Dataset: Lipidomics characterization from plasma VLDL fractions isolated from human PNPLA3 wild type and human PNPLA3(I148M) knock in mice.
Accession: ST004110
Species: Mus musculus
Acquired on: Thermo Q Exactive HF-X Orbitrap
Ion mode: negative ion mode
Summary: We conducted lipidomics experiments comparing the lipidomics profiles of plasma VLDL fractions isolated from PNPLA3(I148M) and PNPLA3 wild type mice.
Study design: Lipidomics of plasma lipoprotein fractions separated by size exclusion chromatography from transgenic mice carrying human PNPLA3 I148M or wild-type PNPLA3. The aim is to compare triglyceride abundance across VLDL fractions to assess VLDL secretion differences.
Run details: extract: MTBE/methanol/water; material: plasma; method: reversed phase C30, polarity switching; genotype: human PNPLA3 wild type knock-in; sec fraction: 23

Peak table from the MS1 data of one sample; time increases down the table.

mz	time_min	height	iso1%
244.055	2.68	5.1e4	-
562.875	2.71	2.1e5	-
357.905	2.71	7.4e4	-
264.161	2.73	1.3e5	-
424.889	2.73	1.0e5	-
224.826	2.76	1.0e5	-
225.908	2.80	9.0e4	-
456.898	2.80	7.1e4	-
250.981	2.80	6.7e4	-
227.906	2.80	6.3e4	-
279.010	2.80	5.3e4	-
248.949	2.82	1.7e5	-
272.899	2.82	5.6e4	-
494.853	2.82	5.1e4	-
249.004	2.83	2.3e5	-
249.118	2.83	7.1e4	-
582.909	2.83	5.3e4	-
248.827	2.85	5.6e4	-
247.796	2.86	6.9e4	-
392.820	2.86	6.6e4	-
540.331	2.89	2.3e5	-
229.008	2.89	6.9e4	-
490.859	2.89	5.5e4	-
239.067	2.89	5.1e4	-
249.002	2.90	1.8e5	-
371.876	2.90	6.2e4	-
460.892	2.90	5.5e4	-
249.214	2.90	5.1e4	-
334.026	2.92	4.9e4	-
522.910	2.96	5.3e4	-
243.060	2.96	5.2e4	-
249.964	2.99	5.7e4	-
508.893	2.99	5.1e4	-
339.200	3.01	1.8e5	-
248.944	3.02	2.1e5	-
390.822	3.02	5.2e4	-
249.006	3.04	2.2e5	-
347.876	3.04	5.6e4	-
250.981	3.07	6.8e4	-
249.964	3.08	7.6e4	-
221.800	3.08	6.3e4	-
239.067	3.08	5.4e4	-
337.906	3.11	2.4e5	-
540.923	3.11	6.4e4	-
224.822	3.13	9.8e4	-
652.829	3.13	6.3e4	-
249.214	3.13	5.5e4	-
356.888	3.13	5.4e4	-
248.939	3.16	2.2e5	-
224.827	3.19	1.0e5	-
249.963	3.19	6.3e4	-
480.310	3.20	9.8e4	-
534.931	3.20	8.5e4	-
222.898	3.20	5.9e4	-
334.026	3.20	5.5e4	-
586.838	3.22	5.2e4	-
230.041	3.22	5.0e4	-
249.004	3.25	2.1e5	-
485.339	3.25	2.1e5	32
652.828	3.26	4.9e4	-
316.096	3.31	7.2e4	-
249.214	3.31	5.1e4	-
554.939	3.31	5.1e4	-
452.279	3.32	7.8e4	-
540.924	3.32	6.3e4	-
353.955	3.32	5.5e4	-
227.028	3.34	6.5e4	-
248.945	3.35	2.3e5	-
248.937	3.35	1.0e5	-
576.883	3.35	6.4e4	-
371.119	3.35	6.3e4	-
590.898	3.35	5.6e4	-
249.006	3.37	2.2e5	-
513.369	3.37	1.6e5	-
641.378	3.37	1.2e5	-
249.964	3.37	6.1e4	-
644.805	3.37	5.8e4	-
272.051	3.37	5.3e4	-
573.891	3.38	5.8e4	-
470.913	3.38	5.5e4	-
548.948	3.40	5.0e4	-
658.820	3.41	6.6e4	-
251.092	3.41	5.9e4	-
346.997	3.43	8.9e4	-
249.116	3.44	5.6e4	-
472.911	3.44	4.9e4	-
616.870	3.46	6.8e4	-
349.873	3.46	5.1e4	-
331.973	3.49	8.6e4	-
484.332	3.53	8.1e4	-
249.964	3.53	5.5e4	-
227.906	3.55	6.8e4	-
244.055	3.55	6.5e4	-
247.796	3.58	6.1e4	-
357.905	3.58	5.8e4	-
548.948	3.58	5.2e4	-
248.997	3.59	1.9e5	-
250.159	3.59	7.9e4	-
362.876	3.61	5.8e4	-
356.888	3.61	5.6e4	-
